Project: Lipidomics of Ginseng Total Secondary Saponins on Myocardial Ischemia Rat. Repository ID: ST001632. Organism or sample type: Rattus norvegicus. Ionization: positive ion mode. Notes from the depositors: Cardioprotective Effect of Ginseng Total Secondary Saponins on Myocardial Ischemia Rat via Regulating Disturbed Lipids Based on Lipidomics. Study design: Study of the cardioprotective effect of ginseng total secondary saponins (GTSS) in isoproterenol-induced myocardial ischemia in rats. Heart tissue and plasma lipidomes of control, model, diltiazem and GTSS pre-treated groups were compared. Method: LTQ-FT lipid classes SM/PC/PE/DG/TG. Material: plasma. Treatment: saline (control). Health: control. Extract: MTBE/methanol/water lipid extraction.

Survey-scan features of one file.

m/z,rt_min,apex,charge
679.512,3.29,2.4e4,1
701.494,3.29,2.3e4,1
814.578,3.39,1.6e4,1
426.321,5.70,1.1e5,1
834.609,5.70,3.9e4,1
839.564,5.70,1.0e4,-
431.277,5.70,7.6e3,-
679.512,5.73,1.0e4,-
814.578,5.81,8.7e3,1
594.161,6.41,3.5e4,1
410.327,6.92,9.7e3,1
468.309,6.99,3.6e4,1
542.324,7.10,2.0e4,1
518.324,7.19,1.8e4,1
494.324,7.32,2.6e5,1
516.306,7.32,1.9e4,1
679.511,7.32,1.8e4,1
701.493,7.39,3.0e4,1
814.578,7.39,2.3e4,1
1039.674,7.49,9.8e3,-
1063.673,7.49,7.6e3,-
544.324,7.51,8.5e3,-
504.306,7.53,6.6e3,-
482.324,7.54,1.3e5,1
792.596,7.54,9.2e3,1
590.321,7.59,1.3e4,-
568.340,7.61,2.3e5,1
520.340,7.66,1.7e6,1
544.340,7.66,1.2e6,1
1039.673,7.66,1.5e5,1
1063.673,7.66,1.3e5,1
542.322,7.66,3.0e4,1
1087.673,7.70,7.6e4,1
544.326,7.70,2.7e4,-
520.330,7.70,2.4e4,-
1065.680,7.70,2.2e4,-
544.369,7.70,5.8e3,-
566.322,7.76,2.6e4,-
502.293,7.76,2.5e4,-
478.293,7.76,1.9e4,-
1015.673,7.80,9.6e3,-
496.327,7.81,1.5e4,1
496.340,7.86,9.7e5,1
991.673,7.86,4.8e4,1
508.340,7.86,1.4e4,-
570.356,7.91,3.4e4,1
679.511,7.94,1.8e4,1
701.493,7.94,1.7e4,-
400.342,7.94,1.2e4,-
814.577,7.94,1.1e4,-
792.595,7.94,8.8e3,-
518.322,8.01,4.8e4,1
496.327,8.02,3.0e4,-
496.340,8.05,2.6e6,1
991.672,8.07,9.2e5,1
495.836,8.07,1.5e4,-
496.365,8.08,1.6e4,-
992.581,8.08,1.5e4,-
496.294,8.08,1.3e4,-
991.733,8.10,1.5e4,-
496.311,8.10,9.4e3,-
497.331,8.11,1.3e4,-
496.362,8.13,1.2e4,-
949.626,8.16,2.4e4,-
1017.689,8.16,2.0e4,-
496.377,8.16,5.9e3,-
496.327,8.17,2.6e4,-
454.293,8.17,2.1e4,-
519.325,8.17,1.3e4,-
546.356,8.19,6.2e4,1
570.356,8.19,1.5e4,-
522.341,8.32,2.1e4,1
522.332,8.32,8.9e3,-
522.374,8.32,7.0e3,-
522.355,8.35,1.4e6,1
1043.705,8.35,8.8e4,1
544.337,8.35,5.2e4,-
522.384,8.38,6.0e3,-
545.341,8.40,1.3e4,-
1003.710,8.40,1.1e4,-
482.361,8.43,9.1e4,1
480.345,8.46,2.1e4,-
572.371,8.46,1.9e4,-
792.595,8.46,1.3e4,-
480.309,8.46,1.2e4,-
403.233,8.48,3.1e4,1
425.215,8.50,1.5e4,-
827.440,8.50,1.2e4,-
510.355,8.61,1.4e5,1
532.337,8.63,7.9e3,1
548.371,8.65,6.0e4,1
680.515,8.65,8.5e3,-
814.578,8.66,2.2e4,1
508.376,8.70,6.9e4,1
701.493,8.73,3.5e4,1
524.356,8.88,8.7e3,-
547.357,8.92,1.7e4,-
524.371,8.94,1.3e6,1
1047.736,8.94,5.1e4,1
679.511,8.94,2.4e4,-
793.599,8.94,6.8e3,-
536.371,8.99,1.2e4,-
815.581,9.02,6.5e3,-
792.596,9.06,1.1e4,-
526.378,9.09,9.5e4,-
524.383,9.09,1.9e4,-
524.395,9.09,1.7e4,-
524.417,9.09,1.4e4,-
524.335,9.09,9.3e3,-
524.311,9.09,9.2e3,-
524.401,9.10,1.2e4,-
527.379,9.13,1.1e4,-
524.371,9.15,3.1e6,1
1047.736,9.15,6.2e5,1
524.409,9.18,1.4e4,-
524.432,9.18,9.3e3,-
1005.688,9.21,2.0e4,-
546.353,9.26,9.4e4,1
482.324,9.26,4.1e4,-
562.327,9.26,1.0e4,-
572.369,9.30,1.7e4,1
550.387,9.32,1.4e5,1
425.215,9.40,6.6e3,-
510.392,9.48,2.3e4,1
560.369,9.53,3.2e4,1
532.374,9.53,1.5e4,-
830.552,9.53,9.3e3,-
546.353,9.54,1.1e4,-
717.467,9.54,1.1e4,-
927.661,9.54,9.6e3,-
703.500,9.54,7.7e3,-
816.584,9.54,7.2e3,-
538.387,9.64,5.2e4,1
717.466,9.78,9.5e3,-
588.409,9.78,8.8e3,1
560.368,9.79,1.5e4,-
701.493,9.81,1.3e5,1
814.577,9.81,1.2e5,1
546.353,9.81,8.3e4,1
524.371,9.81,3.2e4,1
496.340,9.81,9.3e3,-
518.322,9.82,2.9e4,-
574.384,9.82,2.5e4,-
927.662,9.82,1.3e4,1
830.552,9.87,8.6e3,-
588.409,9.89,9.8e3,-
654.331,10.04,1.8e4,1
705.342,10.04,1.4e4,1
439.133,10.06,1.9e4,1
552.402,10.07,3.8e4,1
578.418,10.21,9.1e4,1
600.400,10.21,2.1e4,1
701.493,10.23,1.7e5,1
814.577,10.23,1.1e5,1
524.371,10.23,7.4e4,1
546.353,10.23,3.0e4,-
496.340,10.23,1.8e4,-
927.661,10.23,1.4e4,1
553.406,10.23,6.6e3,-
749.448,10.36,7.8e3,-
538.423,10.37,4.4e4,1
809.623,10.39,6.8e3,-
594.160,10.39,5.8e3,-
701.493,10.41,1.9e5,1
814.577,10.41,1.3e5,1
560.405,10.41,4.0e4,-
546.353,10.41,2.9e4,-
927.662,10.41,2.2e4,-
588.410,10.41,1.7e4,-
696.537,10.41,8.2e3,-
586.421,10.44,1.4e4,-
564.439,10.45,1.9e4,-
566.418,10.45,7.6e3,-
717.466,10.48,9.8e3,-
792.596,10.52,2.1e4,1
738.387,10.60,1.1e4,1
717.457,10.61,5.8e4,1
570.400,10.75,9.1e3,-
425.215,10.77,7.9e3,-
1036.773,10.77,6.2e3,-
992.746,10.79,5.8e3,-
580.434,10.81,2.2e4,1
948.719,10.82,8.3e3,1
904.694,10.86,1.3e4,-
447.345,10.89,2.6e4,1
860.667,10.89,1.6e4,1
442.389,10.89,1.3e4,1
816.640,10.91,1.6e4,1
772.614,10.95,1.8e4,1
814.578,10.96,2.5e4,1
606.449,10.98,4.4e4,1
728.588,10.98,1.3e4,1
524.371,10.99,4.5e4,1
632.465,10.99,2.8e4,-
496.340,10.99,1.5e4,-
793.598,10.99,8.3e3,-
594.449,11.01,1.3e4,-
684.561,11.03,1.4e4,1
819.517,11.04,1.7e4,1
803.543,11.06,2.7e5,1
413.266,11.06,1.1e5,1
798.588,11.06,5.9e4,1
454.293,11.06,5.0e4,1
429.240,11.06,4.8e4,1
566.455,11.06,2.3e4,-
640.536,11.06,1.8e4,-
675.676,11.07,1.2e5,1
596.510,11.11,5.9e3,-
640.442,11.12,1.8e4,-
815.491,11.15,5.7e3,-
835.522,11.31,1.2e4,1
598.431,11.32,5.6e4,1
541.355,11.39,2.0e4,-
473.318,11.39,1.5e4,-
608.465,11.41,5.4e4,1
634.480,11.46,2.5e4,1
558.359,11.50,9.4e3,-
553.404,11.50,7.8e3,-
425.215,11.53,1.2e4,1
719.570,11.53,8.3e3,-
831.575,11.53,5.7e3,-
801.552,11.60,5.5e4,1
717.554,11.70,1.9e4,-
403.233,11.70,7.3e3,-
594.486,11.70,5.9e3,-
828.554,11.71,9.3e4,1
524.371,11.71,2.1e4,-
798.564,11.71,1.1e4,-
696.539,11.71,1.1e4,-
675.543,11.73,5.6e5,1
754.538,11.73,3.2e4,-
793.598,11.73,1.6e4,-
701.493,11.74,1.0e5,1
814.577,11.74,7.3e4,1
697.525,11.74,2.9e4,-
775.575,11.78,1.5e5,1
626.463,11.78,3.6e4,-
802.536,11.78,1.8e4,-
702.602,11.78,8.9e3,-
701.558,11.79,3.1e6,1
780.554,11.79,3.0e5,1
723.541,11.79,9.8e4,1
778.538,11.79,8.2e4,1
806.572,11.82,4.7e4,1
804.554,11.84,2.5e5,1
854.569,11.85,4.6e5,1
809.588,11.87,1.1e4,-
754.538,11.91,1.4e5,1
689.559,11.94,7.4e4,1
730.538,11.96,2.0e5,1
679.511,11.96,6.0e4,1
852.552,11.96,6.0e4,1
830.569,11.98,1.0e6,1
792.554,11.98,5.5e4,1
792.596,11.98,4.3e4,-
856.586,11.98,3.4e4,-
780.553,11.99,4.8e5,1
809.623,11.99,1.1e4,-
806.569,12.02,2.9e6,-
756.554,12.02,9.5e5,1
808.576,12.02,3.4e5,-
876.560,12.02,2.8e5,1
807.541,12.02,3.8e4,-
828.551,12.02,3.4e4,-
782.568,12.10,1.6e6,1
768.553,12.10,2.0e5,-
852.560,12.10,7.8e4,-
804.552,12.10,4.2e4,-
744.553,12.13,1.6e5,1
806.569,12.16,2.6e6,1
403.284,12.16,6.5e4,2
703.536,12.16,2.3e4,1
807.638,12.16,1.1e4,-
704.641,12.17,9.5e3,-
703.574,12.19,2.6e6,1
832.585,12.20,3.4e5,1
706.538,12.22,6.3e4,-
792.590,12.22,3.2e4,-
729.590,12.23,1.0e5,1
808.585,12.25,4.8e5,1
703.502,12.25,1.4e4,-
732.554,12.26,1.7e5,1
782.568,12.28,4.0e6,1
758.568,12.34,6.6e6,1
810.590,12.34,7.2e4,-
904.591,12.38,2.3e5,1
784.555,12.40,4.6e4,1
780.550,12.41,3.0e4,-
784.584,12.43,1.6e6,1
746.568,12.44,6.7e4,-
806.568,12.44,2.0e4,-
627.534,12.44,1.6e4,-
796.584,12.46,1.7e5,1
766.574,12.46,1.1e5,1
768.590,12.49,3.5e5,1
834.600,12.50,2.0e6,1
772.585,12.52,3.1e5,1
794.605,12.52,2.6e5,1
906.607,12.52,1.1e5,1
744.589,12.53,6.9e4,-
682.540,12.55,4.4e4,-
734.569,12.56,1.0e6,1
731.606,12.56,3.1e5,1
798.600,12.56,4.1e4,-
836.617,12.58,5.1e5,1
679.512,12.58,2.6e4,-
760.585,12.59,1.7e6,1
405.300,12.61,1.4e5,2
810.600,12.62,4.8e6,1
810.643,12.67,3.0e4,-
786.599,12.68,4.4e6,1
810.468,12.68,2.5e4,-
809.652,12.70,4.1e4,-
836.616,12.73,2.0e5,-
808.582,12.73,4.1e4,-
812.616,12.76,1.5e6,1
406.308,12.76,3.6e4,-
824.616,12.77,1.4e5,1
720.590,12.79,1.5e5,1
774.600,12.79,9.6e4,1
794.605,12.79,5.0e4,-
744.590,12.80,3.3e4,-
746.605,12.82,3.3e5,1
796.621,12.82,1.7e5,1
834.599,12.82,4.9e4,-
838.632,12.83,3.3e5,1
800.616,12.83,2.2e5,1
684.556,12.83,2.2e4,-
758.569,12.86,6.0e4,-
772.622,12.86,5.9e4,1
752.559,12.89,3.9e4,-
784.583,12.89,3.2e4,-
762.600,12.91,6.4e5,1
788.615,12.94,1.7e6,1
759.637,12.94,1.5e5,1
814.631,12.96,3.2e5,1
811.668,12.97,1.1e6,1
785.653,12.97,2.9e5,1
812.640,12.97,2.3e4,-
405.834,12.99,2.5e4,-
811.712,13.00,1.2e4,-
840.648,13.02,6.7e4,-
833.650,13.02,3.9e4,-
864.648,13.02,1.2e4,-
636.556,13.03,7.4e4,-
776.616,13.05,3.3e4,-
759.573,13.05,3.1e4,-
808.584,13.05,1.3e4,-
679.511,13.06,7.6e4,-
782.569,13.06,3.1e4,-
866.664,13.06,2.5e4,-
802.632,13.08,5.6e4,1
638.571,13.09,5.2e4,-
831.695,13.09,2.7e4,-
773.653,13.11,6.8e4,-
824.652,13.11,2.5e4,-
774.639,13.14,1.8e4,-
723.511,13.15,4.4e4,1
680.480,13.17,3.7e5,1
663.453,13.17,3.2e5,1
799.668,13.17,2.8e5,1
731.491,13.17,1.5e5,1
814.577,13.17,2.7e4,-
874.564,13.17,2.5e4,-
701.493,13.17,2.4e4,-
721.507,13.17,2.1e4,-
764.573,13.18,2.7e4,-
793.599,13.20,2.8e4,-
812.614,13.20,1.3e4,-
790.632,13.21,1.4e5,1
816.647,13.23,1.1e5,1
835.666,13.25,9.2e4,1
813.683,13.26,3.4e6,1
407.343,13.28,4.0e4,-
814.723,13.28,2.2e4,-
406.849,13.28,1.4e4,-
814.808,13.28,1.1e4,-
787.669,13.29,8.8e5,1
842.663,13.29,4.3e4,1
813.767,13.29,1.4e4,-
868.679,13.31,3.5e4,-
813.530,13.31,8.9e3,-
839.700,13.32,3.3e4,1
810.681,13.35,1.8e4,-
701.494,13.37,1.6e4,-
806.567,13.37,1.1e4,-
760.586,13.38,1.7e4,-
815.704,13.40,3.8e4,1
809.622,13.40,2.0e4,-
784.585,13.40,1.0e4,-
878.700,13.41,2.1e4,-
852.684,13.43,2.5e4,-
856.679,13.44,2.2e4,-
833.711,13.46,1.7e4,-
801.683,13.47,1.9e6,1
827.700,13.47,1.5e5,1
823.666,13.47,8.7e4,1
400.842,13.47,5.3e4,2
810.624,13.47,1.2e4,-
849.682,13.47,1.2e4,-
